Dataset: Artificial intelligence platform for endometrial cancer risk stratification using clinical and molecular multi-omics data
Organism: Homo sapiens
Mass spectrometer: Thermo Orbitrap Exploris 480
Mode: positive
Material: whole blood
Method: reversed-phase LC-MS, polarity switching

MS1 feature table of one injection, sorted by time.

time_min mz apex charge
9.15 85.287 1.0e6 -
9.15 221.222 1.0e6 -
9.15 515.371 1.0e6 -
9.15 706.539 9.8e5 -
9.15 521.343 9.2e5 -
9.15 457.368 9.0e5 -
9.15 419.315 9.0e5 -
9.15 457.232 8.6e5 -
9.15 796.528 8.6e5 1
9.15 90.067 8.5e5 -
9.15 618.182 7.8e5 -
9.15 701.560 7.6e5 -
9.15 511.399 7.4e5 -
9.15 577.407 7.3e5 -
9.15 455.353 7.0e5 -
9.15 86.953 6.6e5 -
9.15 136.062 6.5e5 -
9.15 594.483 6.5e5 -
9.15 345.279 6.5e5 -
9.15 393.300 6.3e5 -
9.15 302.269 6.2e5 -
9.15 405.336 6.1e5 -
9.15 474.366 6.1e5 -
9.15 607.456 5.9e5 -
9.15 480.344 5.4e5 -
9.15 161.132 5.4e5 -
9.15 261.222 5.2e5 -
9.15 81.395 5.1e5 -
9.15 86.730 4.9e5 -
9.16 325.211 2.7e6 -
9.16 475.378 2.6e6 1
9.16 467.372 2.5e6 -
9.16 842.638 2.5e6 1
9.16 447.347 2.2e6 1
9.16 417.240 2.0e6 1
9.16 431.352 1.8e6 1
9.16 419.352 1.6e6 -
9.16 530.358 1.5e6 -
9.16 277.285 1.4e6 -
9.16 401.341 1.4e6 -
9.16 264.273 1.2e6 -
9.16 536.430 1.1e6 -
9.16 541.386 1.1e6 -
9.16 875.684 1.0e6 -
9.16 395.352 9.9e5 -
9.16 92.734 8.8e5 -
9.16 417.336 8.8e5 -
9.16 614.181 8.6e5 -
9.16 525.426 8.2e5 -
9.16 421.368 7.3e5 -
9.16 319.263 5.8e5 -
9.16 667.525 5.5e5 -
9.16 134.100 4.9e5 -
9.16 114.066 4.8e5 -
9.18 649.515 2.1e6 1
9.18 256.227 1.4e6 -
9.18 510.436 1.1e6 -
9.18 477.356 7.4e5 -
9.18 451.378 6.2e5 -
9.18 443.352 4.9e5 -
9.19 455.372 1.1e6 -
9.19 534.390 9.3e5 -
9.19 107.086 7.2e5 -
9.19 387.326 6.4e5 -
9.19 114.091 4.8e5 -
9.20 75.055 6.8e6 -
9.20 226.180 2.3e6 -
9.20 176.152 9.5e5 -
9.20 287.222 6.9e5 -
9.20 79.054 5.5e5 -
9.21 229.199 5.5e6 -
9.21 81.070 2.5e6 -
9.21 245.175 2.0e6 -
9.21 198.185 1.8e6 -
9.21 181.159 1.7e6 -
9.21 163.148 1.4e6 -
9.21 100.076 6.9e5 -
9.21 97.101 5.8e5 -
9.23 118.128 1.1e6 -
9.23 417.373 9.5e5 -
9.23 796.525 7.7e5 -
9.23 435.383 4.7e5 -
9.24 89.116 3.9e6 -
9.25 532.373 9.4e5 -
9.25 421.331 6.1e5 -
9.26 88.076 2.7e6 -
9.26 552.426 7.7e5 -
9.26 482.421 7.0e5 -
9.28 561.412 5.1e6 -
9.28 379.284 4.2e6 1
9.28 539.428 3.4e6 1
9.28 485.399 2.2e6 1
9.28 597.483 1.2e6 -
9.28 456.404 1.2e6 -
9.28 375.362 1.0e6 -
9.28 467.389 1.0e6 -
9.28 361.273 8.8e5 -
9.28 343.263 8.8e5 -
9.28 407.315 7.8e5 -
9.28 118.086 5.9e5 -
9.28 134.144 5.3e5 -
9.29 391.357 4.5e6 -
9.29 628.195 1.6e6 -
9.29 223.169 1.3e6 -
9.29 355.070 1.3e6 -
9.29 371.101 1.2e6 -
9.29 457.405 9.8e5 -
9.29 492.345 6.3e5 -
9.30 822.540 6.0e5 -
9.31 75.055 6.8e6 -
9.31 538.443 3.6e6 1
9.31 568.426 4.9e5 -
9.32 491.371 3.1e6 1
9.32 389.341 2.0e6 1
9.32 451.378 2.0e6 -
9.32 397.346 1.0e6 -
9.32 367.357 9.7e5 -
9.32 349.346 8.8e5 -
9.32 468.344 5.0e5 -
9.33 291.232 2.1e6 -
9.33 339.289 2.0e6 1
9.33 610.504 1.3e6 -
9.34 581.308 1.3e6 1
9.34 614.483 6.2e5 -
9.34 671.561 5.7e5 -
9.35 524.299 5.7e5 -
9.36 131.118 1.2e6 -
9.36 423.383 7.7e5 -
9.36 138.089 7.0e5 -
9.37 299.258 2.8e6 1
9.37 132.131 1.0e6 -
9.37 249.185 7.7e5 -
9.37 706.619 5.5e5 -
9.38 752.558 1.6e6 1
9.38 723.543 1.2e6 -
9.38 132.145 1.0e6 -
9.38 737.557 7.5e5 -
9.38 73.084 6.9e5 -
9.38 527.407 6.8e5 -
9.38 482.404 6.3e5 -
9.38 606.427 5.2e5 -
9.40 467.457 4.1e6 1
9.40 705.581 2.3e6 -
9.40 533.350 1.2e6 1
9.40 475.297 1.2e6 -
9.40 732.635 9.9e5 -
9.40 592.412 9.1e5 -
9.40 78.175 7.3e5 -
9.40 936.769 6.5e5 -
9.40 611.538 5.7e5 -
9.40 116.112 4.7e5 -
9.42 625.518 2.0e6 1
9.42 225.185 1.7e6 -
9.42 189.164 1.6e6 -
9.42 425.305 1.6e6 -
9.42 463.377 1.4e6 -
9.42 526.429 1.2e6 -
9.42 483.358 1.0e6 -
9.42 343.262 7.7e5 -
9.43 790.559 2.4e6 1
9.43 441.372 1.5e6 -
9.43 197.190 1.2e6 -
9.43 588.436 8.9e5 -
9.43 447.383 7.9e5 -
9.43 375.362 7.9e5 -
9.43 317.247 7.8e5 -
9.44 477.394 6.3e6 1
9.44 578.418 6.1e6 1
9.44 599.501 3.6e6 1
9.44 807.570 2.7e6 -
9.44 555.441 2.4e6 1
9.44 207.174 2.1e6 -
9.44 527.442 2.0e6 1
9.44 301.211 1.9e6 -
9.44 295.227 1.8e6 -
9.44 251.201 1.6e6 -
9.44 725.557 1.4e6 -
9.44 543.402 1.2e6 -
9.44 493.424 9.9e5 -
9.44 595.433 9.1e5 -
9.44 256.227 9.0e5 -
9.44 750.545 8.9e5 -
9.44 264.241 7.8e5 -
9.44 332.316 7.4e5 -
9.44 635.486 6.9e5 -
9.44 431.388 6.6e5 -
9.44 614.182 5.9e5 -
9.44 266.244 5.7e5 -
9.45 495.404 6.8e6 1
9.45 820.621 6.7e6 1
9.45 523.435 6.6e6 1
9.45 519.404 6.5e6 1
9.45 616.176 6.5e6 1
9.45 615.459 6.1e6 1
9.45 780.550 6.0e6 1
9.45 277.216 5.2e6 1
9.45 573.451 4.8e6 1
9.45 729.590 4.5e6 1
9.45 651.530 3.7e6 1
9.45 520.339 3.2e6 -
9.45 391.284 3.2e6 -
9.45 549.451 3.1e6 1
9.45 101.120 2.7e6 -
9.45 818.604 2.5e6 -
9.45 531.441 2.5e6 1
9.45 517.387 2.3e6 -
9.45 459.383 2.3e6 1
9.45 832.583 2.1e6 1
9.45 589.445 2.1e6 1
9.45 344.262 2.1e6 -
9.45 117.102 2.0e6 -
9.45 814.631 1.5e6 1
9.45 90.067 1.5e6 -
9.45 570.453 1.5e6 -
9.45 574.384 1.4e6 -
9.45 546.353 1.3e6 -
9.45 565.443 1.3e6 -
9.45 304.285 1.2e6 -
9.45 561.413 1.2e6 -
9.45 875.681 1.1e6 -
9.45 544.339 1.1e6 -
9.45 161.132 8.5e5 -
9.45 772.621 8.5e5 1
9.45 90.179 8.5e5 -
9.45 862.631 8.4e5 -
9.45 571.434 8.4e5 -
9.45 293.211 8.0e5 -
9.45 518.322 7.8e5 -
9.45 185.077 7.6e5 -
9.45 515.371 7.3e5 -
9.45 305.303 6.9e5 -
9.45 766.528 6.9e5 -
9.45 482.360 6.5e5 -
9.45 221.154 6.3e5 -
9.45 799.567 6.2e5 -
9.45 614.453 5.9e5 -
9.45 469.405 5.6e5 -
9.45 858.593 5.2e5 -
9.45 337.274 5.1e5 -
9.46 505.425 6.4e6 1
9.46 401.341 5.6e6 1
9.46 280.235 3.9e6 -
9.46 310.311 3.8e6 -
9.46 149.023 3.5e6 -
9.46 816.584 3.4e6 1
9.46 88.290 3.3e6 -
9.46 341.305 3.2e6 -
9.46 411.274 2.4e6 -
9.46 502.397 1.9e6 -
9.46 288.290 1.7e6 -
9.46 88.402 1.7e6 -
9.46 413.266 1.7e6 -
9.46 592.465 1.6e6 -
9.46 493.388 1.6e6 -
9.46 136.062 1.5e6 -
9.46 541.463 1.5e6 1
9.46 406.376 1.4e6 -
9.46 545.419 1.3e6 -
9.46 726.544 1.3e6 1
9.46 433.331 1.3e6 -
9.46 109.101 1.3e6 -
9.46 419.352 1.2e6 -
9.46 417.373 1.2e6 -
9.46 487.414 1.2e6 -
9.46 417.336 1.2e6 -
9.46 91.054 1.2e6 -
9.46 347.294 1.1e6 -
9.46 119.120 1.1e6 -
9.46 600.469 1.0e6 -
9.46 393.240 9.9e5 -
9.46 414.430 9.6e5 -
9.46 604.433 9.4e5 -
9.46 540.449 9.1e5 -
9.46 637.501 8.7e5 -
9.46 313.274 8.7e5 -
9.46 399.326 8.7e5 -
9.46 515.446 8.4e5 -
9.46 546.422 8.4e5 -
9.46 567.462 8.1e5 -
9.46 419.315 7.9e5 -
9.46 852.658 7.5e5 -
9.46 135.117 7.4e5 -
9.46 559.397 7.2e5 -
9.46 121.101 7.1e5 -
9.46 302.269 6.9e5 -
9.46 239.225 6.9e5 -
9.46 259.206 6.9e5 -
9.46 585.524 6.8e5 -
9.46 305.248 6.7e5 -
9.46 114.066 6.7e5 -
9.46 123.117 6.6e5 -
9.46 538.418 6.6e5 -
9.46 77.079 6.5e5 -
9.46 265.217 6.5e5 -
9.46 359.256 6.4e5 -
9.46 149.132 6.4e5 -
9.46 133.101 6.1e5 -
9.46 307.263 5.8e5 -
9.46 590.477 5.7e5 -
9.46 275.270 5.6e5 -
9.46 838.560 5.4e5 -
9.46 598.453 5.1e5 -
9.47 391.357 5.3e6 1
9.47 663.454 3.1e6 -
9.47 327.227 2.7e6 -
9.47 612.520 1.5e6 -
9.47 461.362 1.4e6 -
9.47 429.373 1.2e6 -
9.47 277.285 1.2e6 -
9.47 539.446 1.1e6 -
9.47 599.466 8.7e5 -
9.47 814.561 8.3e5 -
9.47 631.503 7.9e5 -
9.47 748.578 6.9e5 -
9.47 553.457 6.8e5 -
9.47 383.331 6.6e5 -
9.47 181.159 5.3e5 -
9.48 529.425 3.8e6 1
9.48 236.241 1.3e6 -
9.48 179.143 8.2e5 -
9.48 289.285 6.7e5 -
9.48 634.523 6.6e5 -
9.48 91.095 6.6e5 -
9.48 243.211 6.4e5 -
9.48 764.574 6.2e5 -
9.48 461.398 5.3e5 -
9.50 547.436 6.5e6 1
9.50 403.357 4.8e6 1
9.50 605.489 1.2e6 -
9.50 511.415 7.7e5 -
9.50 512.416 7.0e5 -
9.50 397.310 5.2e5 -
9.51 371.315 1.4e6 -
9.51 467.457 9.7e5 -
9.51 393.298 6.3e5 -
9.51 482.405 6.3e5 -
9.52 134.144 6.9e5 -
9.52 462.366 6.1e5 -
9.54 746.569 3.8e6 1
9.54 261.222 1.4e6 1
9.55 653.546 5.9e6 1
9.55 297.243 5.5e6 1
9.55 702.213 1.6e6 1
9.55 473.318 1.1e6 -
9.55 592.493 1.0e6 -
9.55 315.253 9.7e5 -
9.55 421.367 9.3e5 -
9.55 633.449 6.9e5 -
9.56 435.347 5.8e6 1
9.56 858.594 1.1e6 -
9.56 613.523 9.2e5 -
9.56 85.511 8.7e5 -
9.56 700.527 7.2e5 -
9.56 145.097 5.8e5 -
9.56 355.070 5.1e5 -
9.57 405.373 4.6e6 -
9.57 461.398 6.1e5 -
9.58 85.399 1.7e6 -
9.58 597.449 1.3e6 -
9.58 798.601 9.9e5 -
9.58 780.592 5.4e5 -
9.58 631.503 5.2e5 -
9.59 336.312 4.6e6 1
9.59 804.553 1.1e6 1
9.59 720.554 9.7e5 -
9.59 407.388 7.0e5 -
9.59 312.326 5.7e5 -
9.59 644.495 5.6e5 -
9.61 633.520 1.2e6 -
9.61 562.423 9.3e5 -
9.62 822.564 2.0e6 1
9.62 892.744 1.1e6 1
9.62 645.496 1.0e6 -
9.62 536.407 5.3e5 -
9.63 772.584 5.9e6 1
9.63 768.552 5.8e6 1
9.63 627.534 4.3e6 1
9.63 716.557 1.2e6 1
9.63 545.418 6.6e5 -
9.63 114.066 5.4e5 -
9.63 602.522 4.8e5 -
9.64 640.535 5.2e5 -
9.65 89.116 4.2e6 -
9.65 588.438 7.2e5 -
9.66 76.039 2.7e6 -
9.66 145.134 1.5e6 -
9.66 575.501 7.2e5 1
9.66 88.115 5.2e5 -
9.67 583.324 6.6e5 -
9.67 671.512 5.3e5 -
9.67 91.054 5.2e5 -
9.69 776.559 3.1e6 1
9.69 848.555 1.4e6 1
9.69 317.269 6.9e5 -
9.69 614.535 6.7e5 -
9.69 869.657 6.1e5 -
9.69 772.547 5.9e5 -
9.69 726.543 5.0e5 -
9.70 655.562 4.3e6 1
9.70 619.491 3.2e6 1
